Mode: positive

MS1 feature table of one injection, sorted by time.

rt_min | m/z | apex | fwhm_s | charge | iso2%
15.64 | 436.394 | 1.0e1 | 3 | - | -
15.65 | 579.580 | 3.9e1 | 6 | - | -
15.65 | 588.554 | 3.5e1 | 3 | - | -
15.65 | 582.612 | 3.3e1 | 4 | - | -
15.65 | 494.496 | 2.0e1 | 4 | - | -
15.65 | 643.613 | 1.7e1 | 4 | - | -
15.65 | 659.633 | 1.6e1 | 4 | - | -
15.65 | 521.497 | 1.5e1 | 4 | - | -
15.65 | 519.489 | 1.3e1 | 4 | - | -
15.66 | 608.608 | 4.3e1 | 6 | - | -
15.66 | 534.515 | 3.9e1 | 6 | - | -
15.66 | 512.530 | 3.6e1 | 6 | - | -
15.66 | 618.600 | 3.6e1 | 9 | - | -
15.66 | 555.580 | 2.6e1 | 4 | - | -
15.66 | 556.597 | 2.5e1 | 8 | - | -
15.66 | 558.520 | 1.6e1 | 5 | - | -
15.66 | 495.468 | 1.5e1 | 8 | - | -
15.67 | 635.633 | 2.3e1 | 4 | - | -
15.68 | 548.531 | 4.4e1 | 8 | 1 | -
15.68 | 602.580 | 4.0e1 | 18 | - | -
15.68 | 541.572 | 2.2e1 | 4 | - | -
15.68 | 256.923 | 1.6e1 | 6 | - | -
15.68 | 679.704 | 1.6e1 | 4 | - | -
15.68 | 102.511 | 7.4e0 | 5 | - | -
15.69 | 620.621 | 4.0e1 | 4 | - | -
15.69 | 526.544 | 4.0e1 | 7 | - | -
15.69 | 616.589 | 3.8e1 | 18 | - | -
15.69 | 223.995 | 3.7e1 | 3 | - | -
15.69 | 570.597 | 1.8e1 | 5 | - | -
15.69 | 391.295 | 1.2e1 | 8 | - | -
15.69 | 660.655 | 3.8e1 | 6 | - | -
15.69 | 658.651 | 3.0e1 | 3 | - | -
15.69 | 768.717 | 5.5e0 | 2 | - | -
15.70 | 568.595 | 4.4e1 | 4 | - | -
15.70 | 508.493 | 3.1e1 | 15 | - | -
15.70 | 138.986 | 1.9e1 | 7 | - | -
15.70 | 530.485 | 1.6e1 | 3 | - | -
15.71 | 636.654 | 4.4e1 | 10 | - | -
15.71 | 758.504 | 4.4e1 | 4 | - | -
15.71 | 610.636 | 3.6e1 | 11 | - | -
15.71 | 648.650 | 3.1e1 | 4 | - | -
15.71 | 525.518 | 2.7e1 | 8 | - | -
15.71 | 520.499 | 2.6e1 | 4 | - | -
15.71 | 672.642 | 2.5e1 | 3 | - | -
15.71 | 720.736 | 1.3e1 | 5 | - | -
15.71 | 557.486 | 8.1e0 | 7 | - | -
15.72 | 565.559 | 3.2e1 | 4 | - | -
15.72 | 842.532 | 2.9e1 | 3 | - | -
15.72 | 686.670 | 2.4e1 | 5 | - | -
15.73 | 660.645 | 3.0e1 | 3 | - | -
15.73 | 494.479 | 2.5e1 | 3 | - | -
15.73 | 165.997 | 2.2e1 | 9 | - | -
15.73 | 677.673 | 2.1e1 | 7 | - | -
15.73 | 504.463 | 1.3e1 | 6 | - | -
15.73 | 156.992 | 9.1e0 | 5 | - | -
15.73 | 659.569 | 7.7e0 | 6 | - | -
15.74 | 648.659 | 3.7e1 | 5 | - | -
15.74 | 658.643 | 2.8e1 | 8 | - | -
15.74 | 670.639 | 2.0e1 | 7 | - | -
15.74 | 671.630 | 1.6e1 | 4 | - | -
15.74 | 114.018 | 1.3e1 | 4 | - | -
15.75 | 618.610 | 4.5e1 | 6 | - | -
15.75 | 223.999 | 4.3e1 | 15 | - | -
15.75 | 540.566 | 4.2e1 | 12 | - | -
15.75 | 596.609 | 3.8e1 | 5 | - | -
15.75 | 650.663 | 3.2e1 | 6 | - | -
15.75 | 700.689 | 1.8e1 | 11 | - | -
15.75 | 509.494 | 1.7e1 | 4 | - | -
15.75 | 137.973 | 9.1e0 | 4 | - | -
15.75 | 188.975 | 6.1e0 | 4 | - | -
15.75 | 625.655 | 1.8e1 | 7 | - | -
15.75 | 113.518 | 9.2e0 | 4 | - | -
15.76 | 582.603 | 3.9e1 | 8 | - | -
15.76 | 617.594 | 3.3e1 | 9 | - | -
15.76 | 609.620 | 2.8e1 | 4 | - | -
15.76 | 678.677 | 2.7e1 | 3 | - | -
15.76 | 603.566 | 2.5e1 | 5 | - | -
15.76 | 677.682 | 1.4e1 | 4 | - | -
15.76 | 241.894 | 1.0e1 | 4 | - | -
15.76 | 215.129 | 9.1e0 | 5 | - | -
15.77 | 537.532 | 2.8e1 | 15 | - | -
15.77 | 645.623 | 1.9e1 | 9 | - | -
15.77 | 667.689 | 1.0e1 | 4 | - | -
15.77 | 355.293 | 8.1e0 | 8 | - | -
15.78 | 608.609 | 4.4e1 | 3 | - | -
15.78 | 284.920 | 2.9e1 | 4 | - | -
15.78 | 186.993 | 2.6e1 | 8 | - | -
15.78 | 672.660 | 2.6e1 | 3 | - | -
15.78 | 614.577 | 2.4e1 | 4 | - | -
15.78 | 928.231 | 1.0e1 | 5 | - | -
15.79 | 634.623 | 4.3e1 | 4 | - | -
15.79 | 510.517 | 3.5e1 | 4 | - | -
15.79 | 648.651 | 3.0e1 | 2 | - | -
15.79 | 498.507 | 2.6e1 | 4 | - | -
15.79 | 484.489 | 2.2e1 | 3 | - | -
15.79 | 547.521 | 1.3e1 | 4 | - | -
15.80 | 610.623 | 4.3e1 | 5 | - | -
15.80 | 636.643 | 3.6e1 | 4 | - | -
15.80 | 141.964 | 3.5e1 | 4 | - | -
15.80 | 560.529 | 2.7e1 | 6 | - | -
